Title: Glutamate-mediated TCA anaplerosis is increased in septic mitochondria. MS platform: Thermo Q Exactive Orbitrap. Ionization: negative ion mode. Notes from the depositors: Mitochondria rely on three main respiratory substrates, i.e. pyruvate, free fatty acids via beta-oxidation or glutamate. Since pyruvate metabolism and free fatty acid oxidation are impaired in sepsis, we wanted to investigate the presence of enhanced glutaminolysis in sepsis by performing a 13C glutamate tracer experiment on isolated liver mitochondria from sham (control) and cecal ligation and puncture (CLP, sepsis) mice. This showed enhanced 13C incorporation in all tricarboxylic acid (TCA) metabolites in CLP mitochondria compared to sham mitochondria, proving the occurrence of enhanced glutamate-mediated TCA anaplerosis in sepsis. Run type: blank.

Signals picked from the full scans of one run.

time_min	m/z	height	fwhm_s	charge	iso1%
29.27	453.332	2.0e5	6	-	-
29.29	371.329	1.7e6	6	1	23
29.29	129.092	2.5e5	8	-	-
29.29	703.602	1.4e5	6	1	42
29.30	369.277	7.3e5	7	1	23
29.30	255.228	2.6e5	6	-	-
29.30	213.075	1.6e5	8	-	-
29.30	365.246	1.4e5	10	-	-
29.30	411.288	1.2e5	13	-	-
29.30	350.234	1.6e5	12	-	-
29.31	288.219	8.3e5	6	1	15
29.31	309.256	1.9e5	7	-	-
29.31	271.192	1.5e5	14	-	-
29.31	499.377	1.1e5	5	-	-
29.32	243.191	7.4e5	6	1	14
29.32	337.287	4.5e5	8	-	-
29.32	400.327	1.4e5	12	-	-
29.32	393.295	1.3e5	31	-	-
29.34	375.279	1.5e5	14	-	-
29.35	399.324	5.8e5	12	-	-
29.35	347.235	1.7e5	7	-	-
29.35	381.277	1.6e5	6	-	-
29.35	194.119	1.4e5	5	-	-
29.35	322.240	1.4e5	6	-	-
29.35	357.277	1.4e5	9	-	-
29.36	347.152	2.8e5	5	-	-
29.36	266.148	2.6e5	6	-	-
29.37	375.266	3.2e5	6	1	32
29.37	303.006	1.1e5	66	-	-
29.38	297.219	8.5e5	6	1	18
29.38	222.151	1.7e5	5	-	-
29.38	287.224	1.3e5	11	-	-
29.38	384.238	1.1e5	12	-	-
29.39	302.234	2.3e6	5	1	16
29.39	241.182	1.6e5	6	-	-
29.39	313.214	1.6e5	5	-	-
29.40	185.155	1.0e6	9	1	12
29.41	417.277	1.2e5	8	-	-
29.43	291.161	2.1e5	6	-	-
29.43	459.328	1.9e5	61	-	-
29.44	415.319	2.3e5	9	-	-
29.45	334.240	1.5e5	11	-	-
29.46	415.355	5.6e5	8	1	27
29.47	142.124	1.0e6	8	1	8
29.47	309.154	8.3e5	20	-	-
29.47	299.235	3.8e5	8	1	17
29.47	427.283	2.0e5	7	-	-
29.48	479.387	3.7e5	8	1	34
29.48	100.077	1.4e5	8	-	-
29.48	311.118	1.4e5	6	-	-
29.48	116.973	1.2e5	54	-	-
29.48	241.193	1.1e5	9	-	-
29.49	346.261	9.9e5	6	1	22
29.50	269.213	2.2e6	9	1	16
29.50	429.371	4.6e5	6	1	27
29.50	310.157	1.6e5	13	-	-
29.50	495.324	1.5e5	9	-	-
29.50	508.414	1.5e5	8	-	-
29.51	372.255	5.1e5	6	1	24
29.52	379.157	7.4e5	9	1	22
29.52	344.245	2.9e5	13	1	26
29.53	183.012	3.7e5	9	-	-
29.53	629.429	1.4e5	9	1	34
29.53	844.657	1.3e5	9	-	-
29.54	247.171	5.9e5	8	1	20
29.55	315.255	1.6e6	6	1	18
29.55	418.305	9.9e5	6	1	21
29.55	393.282	6.4e5	5	1	28
29.55	313.239	5.7e5	8	1	21
29.55	515.419	5.5e5	6	1	31
29.55	653.469	5.4e5	5	1	37
29.55	582.461	2.6e5	5	-	-
29.56	256.240	1.1e6	6	1	14
29.56	302.234	5.9e5	6	1	17
29.56	401.315	3.1e5	5	-	-
29.56	459.356	2.6e5	5	-	-
29.56	371.292	2.6e5	19	-	-
29.56	359.292	1.9e5	8	-	-
29.56	492.382	1.3e5	15	-	-
29.56	611.549	1.2e5	5	-	-
29.57	313.182	1.6e5	6	-	-
29.60	297.162	2.7e5	3	-	-
29.60	257.241	1.9e5	40	-	-
29.60	436.320	1.1e5	10	-	-
29.61	369.277	1.0e6	7	1	21
29.61	317.213	3.0e5	7	1	20
29.61	268.193	2.3e5	6	-	-
29.61	465.335	1.8e5	7	-	-
29.61	169.124	1.8e5	7	-	-
29.61	213.075	1.5e5	18	-	-
29.61	115.077	1.1e5	79	-	-
29.62	333.256	4.7e5	7	1	21
29.62	377.295	2.0e5	8	-	-
29.62	212.071	1.3e5	31	-	-
29.62	341.318	1.2e5	20	-	-
29.62	401.340	1.3e6	8	1	24
29.62	197.155	5.9e5	8	1	12
29.62	277.182	3.8e5	10	1	24
29.62	405.254	1.8e5	6	-	-
29.63	491.379	2.2e5	79	-	-
29.63	198.187	1.3e5	8	-	-
29.64	299.224	5.3e5	6	1	20
29.65	185.155	2.8e6	6	1	11
29.65	399.360	1.3e5	7	-	-
29.66	457.402	1.7e6	20	1	28
29.66	324.255	2.3e5	7	-	-
29.66	352.250	2.2e5	11	-	-
29.66	267.158	1.9e5	6	-	-
29.66	433.358	1.7e5	18	-	-
29.69	85.030	1.1e5	45	-	-
29.70	265.229	2.8e5	7	-	-
29.70	423.324	1.8e5	6	-	-
29.71	348.240	2.8e5	7	1	21
29.71	682.574	1.8e5	39	1	57
29.71	393.296	1.7e5	26	-	-
29.74	417.277	2.4e5	6	1	27
29.74	360.259	1.7e5	6	-	-
29.75	299.235	4.3e5	7	1	21
29.75	353.232	1.8e5	8	-	-
29.75	406.298	1.3e5	6	-	-
29.75	319.192	1.2e5	5	-	-
29.77	359.256	8.3e5	7	-	-
29.77	319.229	2.2e5	5	-	-
29.77	335.212	1.8e5	7	-	-
29.78	271.229	2.4e6	11	1	20
29.78	243.197	7.2e5	7	1	14
29.79	221.155	2.4e6	6	1	14
29.79	414.302	5.4e5	5	1	37
29.79	332.272	4.1e5	50	-	-
29.79	429.371	2.8e5	6	1	34
29.79	393.296	1.7e5	6	-	-
29.79	558.421	1.2e5	32	-	-
29.81	389.282	2.7e5	5	-	-
29.81	622.517	1.1e5	34	-	-
29.82	346.261	4.1e5	9	1	25
29.82	156.140	1.2e5	6	-	-
29.83	236.166	1.5e5	6	-	-
29.83	435.316	1.5e5	80	-	-
29.84	349.166	3.7e5	6	1	26
29.84	367.298	1.2e5	11	-	-
29.85	606.523	6.6e5	48	1	40
29.85	365.282	2.4e5	8	1	24
29.85	311.224	2.2e5	15	-	-
29.85	508.414	2.0e5	6	1	33
29.85	473.397	1.2e5	15	-	-
29.86	425.303	1.3e6	6	1	25
29.86	393.295	1.9e5	5	-	-
29.87	369.227	1.1e5	8	-	-
29.88	358.240	1.4e5	7	-	-
29.89	293.213	5.0e5	6	1	22
29.89	401.259	2.8e5	7	-	-
29.89	184.171	1.9e5	5	-	-
29.90	279.164	6.8e5	5	1	14
29.90	287.224	6.5e5	11	1	21
29.90	279.146	3.0e5	6	-	-
29.90	323.235	3.0e5	6	-	-
29.90	299.187	1.9e5	9	-	-
29.90	241.229	1.3e5	5	-	-
29.91	359.292	1.6e5	8	-	-
29.93	278.225	4.5e5	6	1	16
29.93	257.155	2.6e5	6	-	-
29.93	373.046	1.7e5	7	-	-
29.94	355.297	2.3e5	19	-	-
29.95	328.250	4.9e5	6	1	24
29.96	295.229	7.4e5	14	-	-
29.96	268.229	5.6e5	6	1	25
29.96	232.171	4.1e5	7	1	17
29.96	376.261	3.4e5	24	-	-
29.96	313.176	2.8e5	9	-	-
29.96	428.209	2.6e5	5	-	-
29.96	234.114	1.7e5	6	-	-
29.96	213.075	1.5e5	24	-	-
29.96	281.224	1.5e5	9	-	-
29.97	883.530	1.3e5	93	-	-
29.97	355.250	1.2e5	8	-	-
29.98	393.295	1.7e5	5	-	-
29.99	281.174	1.5e5	6	-	-
30.00	199.171	2.6e6	6	1	12
30.00	393.349	3.3e5	6	1	31
30.00	156.140	1.9e5	7	-	-
30.00	384.277	1.2e5	8	-	-
30.00	447.324	2.3e5	6	-	-
30.00	275.169	2.0e5	6	-	-
30.00	311.150	1.7e5	6	-	-
30.01	323.169	1.2e6	14	1	22
30.01	699.477	1.3e5	3	-	-
30.02	112.052	5.1e5	494	-	-
30.02	385.308	3.7e5	7	-	-
30.02	172.966	1.6e5	109	-	-
30.02	309.576	1.5e5	4	-	-
30.02	312.774	1.4e5	4	-	-
30.02	379.157	1.2e5	9	-	-
30.03	643.444	5.0e5	8	1	51
30.03	77.794	3.3e5	9	-	-
30.03	858.672	2.5e5	6	1	33
30.03	623.346	2.2e5	5	1	60
30.03	575.375	1.9e5	5	-	-
30.03	365.178	1.4e5	8	-	-
30.03	548.356	1.2e5	5	-	-
30.03	657.459	1.2e5	6	-	-
30.04	393.173	2.3e6	8	1	20
30.04	183.012	7.8e5	9	1	13
30.04	325.287	3.0e5	7	1	31
30.04	403.250	1.6e5	5	-	-
30.04	285.208	1.4e5	21	-	-
30.04	645.327	1.3e5	5	-	-
30.04	258.208	1.2e5	9	-	-
30.05	277.185	3.4e5	12	-	-
30.05	475.176	2.1e5	9	-	-
30.05	543.465	1.5e5	9	-	-
30.06	203.129	1.2e6	7	1	13
30.06	347.245	6.2e5	6	1	22
30.06	143.108	5.6e5	8	-	-
30.06	415.319	3.3e5	8	1	24
30.06	311.183	3.0e5	12	-	-
30.06	311.185	2.9e5	8	-	-
30.06	323.200	2.6e5	10	-	-
30.06	312.183	2.2e5	7	-	-
30.06	470.442	1.4e5	18	-	-
30.06	399.360	1.4e5	7	-	-
30.06	325.197	1.3e5	5	-	-
30.06	250.182	1.3e5	6	-	-
30.06	214.080	1.2e5	67	-	-
30.06	293.188	1.2e5	6	-	-
30.06	256.193	1.1e5	15	-	-
30.07	519.382	1.5e5	6	-	-
30.08	198.150	2.1e5	6	-	-
30.08	393.313	1.1e5	5	-	-
30.08	375.266	1.1e5	7	-	-
30.09	418.319	1.4e5	13	-	-
30.10	393.295	1.8e5	8	-	-
30.10	748.525	1.4e5	37	-	-
30.11	469.439	3.8e5	17	-	-
30.11	236.130	1.3e5	7	-	-
30.12	269.213	1.7e6	9	1	16
30.12	443.387	3.0e5	15	1	22
30.12	353.282	2.0e5	15	-	-
30.12	255.197	1.7e5	9	-	-
30.13	311.162	6.2e5	2	-	-
30.13	391.310	5.0e5	7	1	21
30.13	355.334	1.4e5	8	-	-
30.13	86.061	1.3e5	31	-	-
30.15	271.229	1.1e6	6	1	17
30.15	332.268	1.2e5	24	-	-
30.15	385.344	1.1e5	8	-	-
30.16	397.228	2.7e6	5	1	19
30.16	371.292	3.8e5	7	1	21
30.16	483.382	1.2e5	5	-	-
30.16	484.413	1.2e5	8	-	-
30.17	362.246	2.1e5	27	-	-
30.18	269.207	1.9e6	6	1	20
30.18	369.277	8.0e5	8	1	21
30.18	283.229	5.1e5	9	1	22
30.18	184.135	2.4e5	8	-	-
30.18	329.282	1.2e5	16	-	-
30.20	402.277	2.8e5	6	1	27
30.21	393.296	2.1e5	9	-	-
30.22	332.272	5.0e5	28	-	-
30.22	361.272	1.7e5	6	-	-
30.23	313.239	7.4e5	6	1	22
30.23	250.182	5.0e5	6	1	17
30.23	322.239	2.0e5	6	-	-
30.25	429.371	1.9e5	6	-	-
30.25	382.260	1.2e5	7	-	-
30.26	441.254	9.4e5	5	1	25
30.26	365.282	1.5e5	7	-	-
30.26	306.245	1.5e5	6	-	-
30.27	326.188	1.7e6	5	-	-
30.27	526.460	4.1e5	21	1	36
30.27	213.075	1.8e5	10	-	-
30.28	250.145	1.7e6	2	-	-
30.28	465.335	2.3e5	7	-	-
30.28	471.382	1.5e5	8	-	-
30.28	337.287	7.1e5	6	1	22
30.28	481.403	1.9e5	9	-	-
30.29	417.335	1.0e6	9	1	23
30.29	389.077	2.2e5	10	-	-
30.30	399.324	3.7e5	15	1	25
30.30	299.271	3.6e5	16	1	23
30.30	341.128	3.5e5	6	-	-
30.31	421.228	6.0e5	6	1	25
30.31	485.280	5.2e5	5	1	22
30.31	291.201	2.8e5	9	-	-
30.31	263.166	1.6e5	8	-	-
30.32	281.107	2.6e5	8	-	-
30.33	271.229	1.2e6	6	1	17
30.33	359.256	2.0e5	8	-	-
30.35	413.376	2.4e6	6	1	26
30.35	457.377	3.8e5	6	1	26
30.35	428.351	2.9e5	9	1	22
30.35	315.255	2.5e5	9	-	-
30.35	745.649	2.4e5	5	1	47
30.35	569.232	2.2e5	6	-	-
30.35	493.403	2.1e5	6	1	33
30.35	263.214	2.1e5	8	-	-
30.35	393.296	1.9e5	8	-	-
30.35	356.281	1.6e5	6	-	-
30.35	395.365	1.3e5	26	-	-
30.36	312.173	1.1e6	21	-	-
30.36	338.271	5.2e5	8	1	25
30.36	397.356	3.2e5	6	1	32
30.36	425.308	3.0e5	16	1	35
30.36	327.192	2.4e5	6	-	-
30.36	250.139	1.7e5	7	-	-
30.36	495.379	1.7e5	6	-	-
30.36	433.332	1.6e5	6	-	-
30.36	322.276	1.6e5	5	-	-
30.36	382.297	1.2e5	5	-	-
30.36	759.664	1.1e5	5	-	-
30.37	246.151	2.6e5	6	-	-
30.37	211.171	1.2e5	13	-	-
30.38	529.307	2.1e5	5	-	-
30.38	213.075	1.5e5	9	-	-
30.39	257.213	4.5e5	12	-	-
30.39	373.046	2.3e5	6	-	-
30.39	283.240	1.6e5	9	-	-
30.40	295.229	1.3e6	21	1	24
30.40	430.366	7.5e5	9	1	24
30.40	425.376	4.0e5	8	1	35
30.40	312.219	3.3e5	6	-	-
30.41	370.345	7.4e5	9	1	21
30.41	496.413	2.9e5	8	1	30
30.42	393.295	2.1e5	6	-	-
30.42	359.292	1.7e5	8	-	-
30.44	301.218	1.2e5	21	-	-
30.44	573.333	1.1e5	5	-	-
30.45	281.174	1.0e6	5	1	15
30.45	441.314	2.5e5	8	-	-
30.45	487.402	1.6e5	3	-	-
30.45	510.393	1.6e5	5	-	-
30.45	126.101	1.5e5	11	-	-
30.45	335.246	1.5e5	6	-	-
30.45	363.177	1.4e5	6	-	-
30.46	391.273	5.3e5	7	1	22
30.46	429.335	3.5e5	8	1	29
30.46	338.211	2.8e5	6	-	-
30.46	531.447	2.2e5	4	-	-
30.46	502.413	2.2e5	5	-	-
30.46	240.234	1.2e5	10	-	-
30.47	473.397	6.1e5	17	1	29
30.47	255.209	2.1e5	5	-	-
30.47	456.426	1.9e5	13	-	-
30.47	213.074	1.6e5	5	-	-
30.47	207.165	1.6e5	7	-	-
30.47	862.550	1.4e5	93	-	-
30.47	315.266	1.2e5	16	-	-
30.47	321.230	1.1e5	7	-	-
30.48	371.292	3.7e5	7	-	-
30.48	234.151	1.4e5	7	-	-
30.49	213.186	8.2e5	10	1	19
30.49	326.899	1.1e5	6	-	-
30.50	165.041	2.4e6	6	1	4
30.50	149.010	9.2e5	6	-	-
30.50	455.423	6.5e5	13	-	-
30.50	183.012	4.1e5	7	-	-
30.50	328.192	1.4e5	9	-	-
30.50	323.483	1.1e5	5	-	-
30.51	297.244	1.8e6	8	1	19
30.51	407.188	1.4e6	9	1	24
30.51	337.185	5.8e5	24	1	22
30.51	321.221	2.7e5	5	-	-
30.51	81.298	2.4e5	7	-	-
30.51	166.041	2.3e5	6	-	-
30.51	671.475	1.3e5	5	-	-
30.51	673.358	1.2e5	5	-	-
30.52	265.182	3.9e5	7	-	-
30.52	589.390	2.5e5	3	-	-
30.52	423.324	1.5e5	5	-	-
30.52	79.958	1.5e5	36	-	-
30.52	437.109	1.4e5	5	-	-
30.52	213.075	1.3e5	5	-	-
30.53	346.251	1.1e6	6	1	21
30.53	657.459	5.4e5	7	1	47
30.53	449.353	3.3e5	10	-	-
30.53	651.376	2.3e5	5	-	-
30.53	293.213	1.7e5	6	-	-
30.53	340.331	1.4e5	58	-	-
30.53	489.192	1.3e5	6	-	-
30.53	299.224	1.2e5	39	-	-
30.53	423.075	1.2e5	5	-	-
30.53	379.247	1.1e5	6	-	-
30.54	338.271	4.4e5	8	1	24
30.54	433.333	2.5e5	3	-	-
30.54	285.244	1.6e5	12	-	-
30.54	771.543	1.4e5	9	-	-
30.55	397.356	3.9e5	6	1	25
30.55	428.314	1.4e5	6	-	-
30.55	380.282	1.2e5	6	-	-
30.55	271.229	1.7e6	6	1	17
30.55	457.377	2.4e5	6	-	-
30.56	478.403	3.8e5	6	1	32
30.56	451.350	1.1e5	9	-	-
30.57	514.380	3.1e5	5	1	32
30.57	205.156	2.2e5	5	-	-
30.57	213.075	1.8e5	11	-	-
30.57	495.379	1.2e5	6	-	-
30.57	416.303	1.2e5	6	-	-
30.58	353.175	1.2e6	6	1	19
30.58	269.213	9.3e5	7	-	-
30.58	538.424	4.1e5	6	1	36
